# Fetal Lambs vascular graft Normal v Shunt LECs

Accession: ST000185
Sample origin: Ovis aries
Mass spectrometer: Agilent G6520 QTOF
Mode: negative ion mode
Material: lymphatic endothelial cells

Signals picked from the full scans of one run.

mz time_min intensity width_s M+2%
192.889 20.81 1.7e3 58 -
310.882 20.81 1.6e3 8 -
176.983 20.81 1.5e3 57 -
192.994 20.88 1.6e3 7 -
220.891 20.94 2.9e3 17 -
414.815 20.94 1.6e3 51 -
260.880 20.94 1.3e3 15 -
310.882 20.96 1.5e3 78 -
155.947 20.96 1.4e3 60 -
414.809 20.98 1.7e3 9 -
244.904 20.98 1.4e3 88 -
433.293 21.01 1.3e3 59 -
235.010 21.03 2.9e3 4 -
196.885 21.04 1.3e3 10 -
706.994 21.09 1.5e3 140 -
192.888 21.13 1.7e3 7 -
258.914 21.13 1.3e3 9 -
242.964 21.14 2.6e3 18 -
156.949 21.14 1.4e3 39 -
436.855 21.21 1.4e3 42 -
220.891 21.26 2.4e3 34 -
193.027 21.26 1.4e3 13 -
248.971 21.31 1.4e3 30 -
192.888 21.36 1.7e3 11 -
194.877 21.38 1.9e3 6 -
192.992 21.38 1.7e3 8 -
258.913 21.43 1.3e3 12 -
210.913 21.44 1.4e3 25 -
521.981 21.46 1.5e3 15 -
192.892 21.49 1.8e3 12 -
412.823 21.53 1.4e3 23 -
244.964 21.54 1.9e3 110 -
414.813 21.54 1.4e3 30 -
416.810 21.59 1.4e3 10 -
176.981 21.66 1.4e3 23 -
438.851 21.71 1.5e3 98 -
412.825 21.71 1.3e3 12 -
706.989 21.76 1.5e3 15 -
196.882 21.76 1.3e3 15 -
278.941 21.81 1.3e3 17 -
210.914 21.83 1.6e3 10 -
438.854 21.84 1.4e3 33 -
254.899 21.88 2.9e3 58 -
410.847 21.89 1.3e3 12 -
141.018 21.91 1.8e3 10 -
235.015 21.94 2.4e3 8 -
155.947 21.94 1.5e3 56 -
210.913 21.96 1.5e3 13 -
207.067 21.99 3.5e3 165 -
194.880 22.01 2.4e3 53 -
192.894 22.04 1.7e3 13 -
193.006 22.04 1.6e3 8 -
176.983 22.04 1.2e3 21 -
196.879 22.06 1.5e3 9 -
278.939 22.06 1.3e3 37 -
248.971 22.08 1.3e3 8 -
412.828 22.09 1.2e3 15 -
414.814 22.11 1.4e3 25 -
155.948 22.16 1.5e3 19 -
436.854 22.21 1.6e3 34 -
220.894 22.21 1.6e3 18 -
235.003 22.23 2.5e3 18 -
408.857 22.28 1.4e3 102 -
807.990 22.33 1.3e3 220 -
210.915 22.34 1.4e3 16 -
174.954 22.36 2.2e3 7 -
276.947 22.36 1.2e3 10 -
436.852 22.46 1.3e3 6 -
176.927 22.48 1.6e3 15 -
412.829 22.48 1.3e3 11 -
235.017 22.51 2.2e3 10 -
192.893 22.51 1.9e3 12 -
194.881 22.53 1.8e3 9 -
192.993 22.58 1.8e3 43 -
276.940 22.63 1.2e3 6 -
436.858 22.64 1.4e3 18 -
210.915 22.66 1.5e3 32 -
223.022 22.66 1.4e3 39 -
176.981 22.66 1.4e3 24 -
438.852 22.74 1.7e3 107 -
233.042 22.74 1.4e3 44 -
412.824 22.78 1.3e3 15 -
176.979 22.78 1.3e3 7 -
196.880 22.83 1.7e3 30 -
352.851 22.83 1.3e3 12 -
436.853 22.84 1.6e3 29 -
983.995 22.91 2.2e3 23 -
234.921 22.96 1.2e3 24 -
192.993 22.99 1.8e3 22 -
193.027 22.99 1.6e3 23 -
235.017 23.01 2.4e3 22 -
416.811 23.01 1.3e3 50 -
256.898 23.04 2.2e3 167 -
410.850 23.11 1.3e3 83 -
310.893 23.11 1.3e3 15 -
310.887 23.13 1.3e3 10 -
336.896 23.14 1.8e3 50 -
98.952 23.16 1.9e3 199 -
414.814 23.21 1.3e3 24 -
258.918 23.31 2.1e3 118 -
176.981 23.41 1.4e3 54 -
310.893 23.43 1.3e3 5 -
414.820 23.44 1.4e3 18 -
244.964 23.46 1.9e3 82 -
234.924 23.49 1.5e3 17 -
440.854 23.49 1.3e3 46 -
396.852 23.51 1.3e3 20 -
410.850 23.54 1.4e3 12 -
434.864 23.54 1.3e3 30 -
412.830 23.54 1.2e3 22 -
192.888 23.59 2.3e3 12 -
192.993 23.59 1.8e3 46 -
134.973 23.66 1.3e3 20 -
193.025 23.66 1.3e3 14 -
192.891 23.74 2.0e3 9 -
436.855 23.74 1.9e3 60 -
176.983 23.78 1.3e3 22 -
210.915 23.79 1.5e3 71 -
276.945 23.83 1.5e3 168 -
352.850 23.83 1.3e3 27 -
438.849 23.86 1.7e3 25 -
278.939 23.88 1.3e3 32 -
233.043 23.96 1.6e3 40 -
410.849 23.96 1.6e3 50 -
276.942 24.01 1.5e3 10 -
440.851 24.01 1.4e3 28 -
233.923 24.03 1.3e3 36 -
414.825 24.04 1.3e3 13 -
233.040 24.04 1.3e3 12 -
235.003 24.06 2.5e3 17 -
223.022 24.06 1.3e3 50 -
235.019 24.08 2.3e3 16 -
436.858 24.08 1.5e3 18 -
258.918 24.09 2.6e3 78 -
396.856 24.09 1.3e3 40 -
194.880 24.11 2.5e3 91 -
176.980 24.13 1.5e3 28 -
276.946 24.14 1.4e3 9 -
410.855 24.14 1.3e3 8 -
294.892 24.14 1.3e3 11 -
196.880 24.16 1.7e3 19 -
217.002 24.18 3.3e3 409 -
193.028 24.18 1.7e3 16 -
438.853 24.18 1.6e3 36 -
156.950 24.21 2.9e3 174 -
235.036 24.21 1.8e3 7 -
234.920 24.21 1.7e3 53 -
1010.019 24.21 1.3e3 8 -
436.853 24.23 1.7e3 15 -
233.041 24.23 1.5e3 12 -
416.811 24.24 1.5e3 35 -
116.962 24.29 4.5e3 222 -
248.970 24.29 1.5e3 14 -
396.853 24.29 1.4e3 7 -
192.888 24.31 2.2e3 52 -
352.853 24.31 1.4e3 18 -
256.899 24.33 2.1e3 68 -
196.883 24.33 1.4e3 6 -
276.942 24.34 1.5e3 17 -
278.942 24.34 1.4e3 36 -
134.972 24.34 1.4e3 109 -
194.939 24.36 4.5e3 186 -
116.071 24.39 1.4e3 31 -
120.038 24.43 1.9e3 382 -
436.857 24.44 1.7e3 24 -
174.952 24.46 3.3e3 195 -
440.858 24.46 1.6e3 34 -
252.901 24.49 2.1e3 7 -
1040.037 24.49 1.8e3 727 -
414.827 24.49 1.4e3 14 -
983.995 24.51 2.8e3 100 -
171.138 24.51 1.4e3 48 -
235.021 24.53 2.2e3 13 -
780.027 24.53 1.7e3 167 -
396.855 24.54 1.4e3 10 -
279.232 24.56 3.2e3 293 -
412.828 24.56 1.5e3 55 -
235.019 24.59 2.5e3 12 -
207.067 24.61 3.5e3 69 -
176.929 24.61 2.1e3 149 -
233.041 24.61 1.4e3 10 -
358.877 24.61 1.2e3 90 -
256.898 24.63 2.1e3 24 -
234.919 24.63 1.6e3 26 -
352.852 24.63 1.4e3 18 -
336.897 24.64 3.3e3 88 -
155.946 24.64 2.4e3 156 -
176.981 24.64 1.3e3 11 -
223.019 24.66 1.4e3 9 -
196.884 24.68 1.9e3 7 -
310.897 24.68 1.9e3 71 -
412.833 24.68 1.6e3 12 -
292.890 24.69 4.3e3 84 -
210.914 24.69 1.4e3 14 -
173.957 24.71 3.1e3 141 -
396.859 24.71 1.5e3 13 -
216.923 24.74 2.3e3 175 -
194.949 24.81 4.2e3 7 -
207.078 24.81 3.4e3 7 -
258.932 24.83 2.6e3 7 -
192.910 24.83 1.6e3 6 -
336.910 24.84 3.4e3 6 -
156.957 24.84 3.0e3 7 -
233.934 24.84 2.2e3 7 -
294.903 24.84 1.4e3 7 -
157.131 24.84 1.4e3 7 -
274.884 24.84 1.3e3 57 -
358.892 24.84 1.2e3 6 -
255.244 24.86 2.3e3 7 -
279.234 24.91 2.7e3 14 -
204.914 24.91 2.0e3 5 -
194.881 24.93 2.1e3 8 -
244.965 24.93 2.0e3 98 -
138.941 24.94 2.4e3 184 -
412.841 24.94 1.6e3 8 -
210.915 24.96 1.4e3 5 -
412.833 24.96 1.4e3 14 -
265.030 24.96 1.3e3 9 -
440.855 25.01 1.3e3 29 -
881.023 25.03 2.1e3 207 -
908.052 25.03 1.6e3 47 -
414.826 25.03 1.3e3 11 -
438.852 25.04 1.8e3 100 -
352.851 25.08 1.6e3 13 -
254.955 25.08 1.4e3 45 -
132.936 25.08 1.3e3 130 -
192.888 25.09 2.4e3 21 -
235.018 25.09 2.2e3 12 -
256.901 25.09 1.8e3 16 -
234.921 25.09 1.5e3 21 -
218.921 25.09 1.4e3 11 -
176.981 25.09 1.2e3 14 -
176.045 25.09 1.2e3 24 -
141.016 25.11 1.6e3 17 -
223.021 25.11 1.3e3 18 -
134.973 25.13 1.3e3 27 -
276.942 25.14 1.5e3 19 -
336.898 25.16 3.8e3 85 -
233.924 25.16 1.5e3 61 -
256.898 25.19 2.2e3 21 -
192.993 25.19 1.4e3 8 -
176.979 25.21 1.5e3 14 -
412.829 25.23 1.6e3 13 -
233.040 25.29 1.3e3 11 -
210.914 25.31 1.5e3 50 -
474.837 25.31 1.4e3 20 -
252.904 25.33 1.6e3 78 -
186.975 25.36 1.6e3 47 -
194.880 25.38 2.4e3 95 -
410.854 25.38 1.7e3 12 -
278.942 25.38 1.5e3 110 -
412.834 25.39 1.5e3 10 -
252.908 25.43 1.3e3 8 -
706.993 25.44 1.7e3 86 -
196.884 25.44 1.7e3 12 -
282.251 25.46 1.3e3 68 -
186.972 25.46 1.3e3 10 -
256.901 25.48 1.7e3 9 -
170.832 25.48 1.5e3 116 -
192.891 25.49 1.7e3 6 -
807.989 25.51 1.5e3 142 -
410.848 25.51 1.4e3 17 -
192.885 25.59 2.2e3 15 -
256.899 25.59 1.9e3 39 -
605.997 25.59 1.9e3 212 -
233.039 25.61 1.4e3 15 -
218.920 25.64 1.2e3 29 -
254.902 25.66 2.8e3 111 -
474.835 25.66 1.3e3 7 -
265.033 25.66 1.3e3 53 -
116.072 25.72 1.5e3 97 -
440.858 25.74 1.7e3 15 -
410.853 25.74 1.6e3 41 -
192.891 25.76 1.8e3 8 -
171.138 25.76 1.2e3 59 -
233.043 25.82 1.4e3 12 -
235.023 25.84 2.0e3 8 -
370.868 25.86 1.5e3 58 -
172.830 25.86 1.2e3 95 -
412.834 25.87 1.6e3 5 -
908.052 25.87 1.5e3 228 -
274.881 25.87 1.3e3 10 -
234.921 25.89 2.1e3 88 -
780.026 25.97 1.7e3 141 -
223.021 25.99 1.6e3 35 -
310.899 26.01 2.2e3 91 -
233.044 26.01 1.4e3 18 -
294.893 26.02 1.5e3 64 -
176.930 26.04 2.5e3 137 -
120.038 26.06 1.8e3 89 -
156.949 26.07 3.2e3 74 -
436.856 26.07 1.8e3 42 -
196.884 26.07 1.5e3 9 -
274.885 26.07 1.4e3 16 -
235.018 26.09 2.0e3 6 -
192.888 26.09 2.0e3 13 -
176.980 26.09 1.4e3 78 -
414.824 26.09 1.2e3 16 -
293.887 26.11 1.3e3 13 -
141.016 26.17 1.6e3 66 -
258.919 26.24 2.9e3 108 -
233.924 26.27 1.9e3 34 -
223.021 26.27 1.3e3 45 -
235.021 26.29 1.8e3 12 -
336.899 26.32 3.7e3 11 -
174.954 26.34 3.8e3 124 -
440.857 26.34 1.5e3 36 -
252.903 26.34 1.3e3 18 -
396.860 26.37 2.2e3 100 -
120.039 26.41 1.8e3 46 -
192.994 26.41 1.4e3 13 -
474.842 26.41 1.2e3 26 -
352.854 26.42 1.9e3 85 -
336.897 26.44 3.7e3 21 -
414.829 26.44 1.4e3 16 -
141.018 26.44 1.2e3 13 -
412.830 26.46 1.4e3 6 -
192.889 26.47 1.9e3 22 -
98.952 26.52 1.9e3 139 -
193.026 26.56 1.3e3 5 -
274.880 26.61 1.2e3 14 -
192.995 26.64 1.8e3 9 -
358.878 26.66 1.6e3 121 -
155.947 26.67 3.1e3 148 -
235.003 26.67 2.3e3 10 -
310.901 26.67 2.1e3 31 -
192.893 26.67 1.8e3 26 -
294.893 26.69 1.3e3 22 -
235.034 26.71 1.9e3 8 -
706.994 26.71 1.5e3 115 -
134.973 26.71 1.3e3 122 -
173.957 26.72 3.8e3 126 -
194.882 26.72 1.8e3 26 -
436.860 26.72 1.3e3 4 -
156.949 26.74 3.3e3 82 -
193.014 26.74 1.6e3 10 -
233.043 26.76 1.6e3 34 -
186.974 26.76 1.5e3 43 -
210.916 26.76 1.4e3 60 -
194.880 26.82 1.8e3 38 -
254.902 26.84 2.3e3 21 -
280.983 26.84 1.7e3 6 -
433.294 26.87 3.4e3 44 -
330.983 26.87 1.5e3 20 -
253.024 26.87 1.4e3 33 -
380.972 26.89 1.3e3 13 -
171.138 26.91 1.8e3 22 -
235.181 26.92 3.5e3 24 -
282.250 26.92 1.5e3 24 -
434.295 26.96 1.3e3 26 -
227.201 26.97 2.2e3 24 -
176.932 26.97 1.8e3 14 -
311.169 27.02 3.5e3 12 -
256.235 27.04 2.3e3 29 -
235.019 27.04 2.2e3 17 -
325.185 27.04 1.7e3 46 -
258.918 27.09 1.5e3 52 -
284.266 27.09 1.3e3 20 -
252.902 27.19 1.4e3 41 -
254.905 27.21 1.5e3 6 -
253.027 27.21 1.3e3 11 -
983.995 27.22 2.8e3 145 -
196.884 27.27 1.2e3 13 -
242.966 27.31 3.1e3 55 -
235.019 27.31 2.7e3 12 -
247.055 27.31 1.3e3 36 -
194.887 27.32 1.6e3 9 -
254.902 27.34 1.9e3 49 -
258.922 27.37 1.5e3 11 -
242.968 27.41 2.9e3 5 -
216.923 27.41 1.3e3 10 -
208.072 27.41 1.3e3 21 -
256.901 27.42 1.5e3 7 -
233.923 27.44 1.5e3 55 -
192.884 27.51 1.6e3 14 -
233.046 27.52 1.9e3 12 -
438.853 27.54 1.6e3 66 -
276.948 27.54 1.3e3 16 -
436.859 27.56 1.3e3 42 -
192.886 27.64 1.3e3 12 -
194.882 27.66 1.9e3 17 -
216.925 27.67 1.2e3 6 -
194.938 27.69 2.6e3 100 -
252.901 27.74 1.4e3 20 -
433.295 27.81 1.3e3 40 -
156.950 27.86 1.9e3 79 -
116.072 27.86 1.5e3 77 -
193.032 27.94 1.7e3 10 -
192.883 27.94 1.5e3 10 -
216.924 27.99 1.3e3 24 -
438.854 28.01 1.4e3 43 -
253.026 28.01 1.4e3 10 -
276.944 28.02 1.5e3 45 -
196.879 28.09 1.3e3 6 -
170.832 28.11 1.2e3 66 -
254.900 28.14 1.8e3 12 -
193.022 28.14 1.7e3 6 -
247.059 28.24 1.3e3 18 -
192.992 28.37 1.5e3 9 -
256.233 28.37 1.3e3 8 -
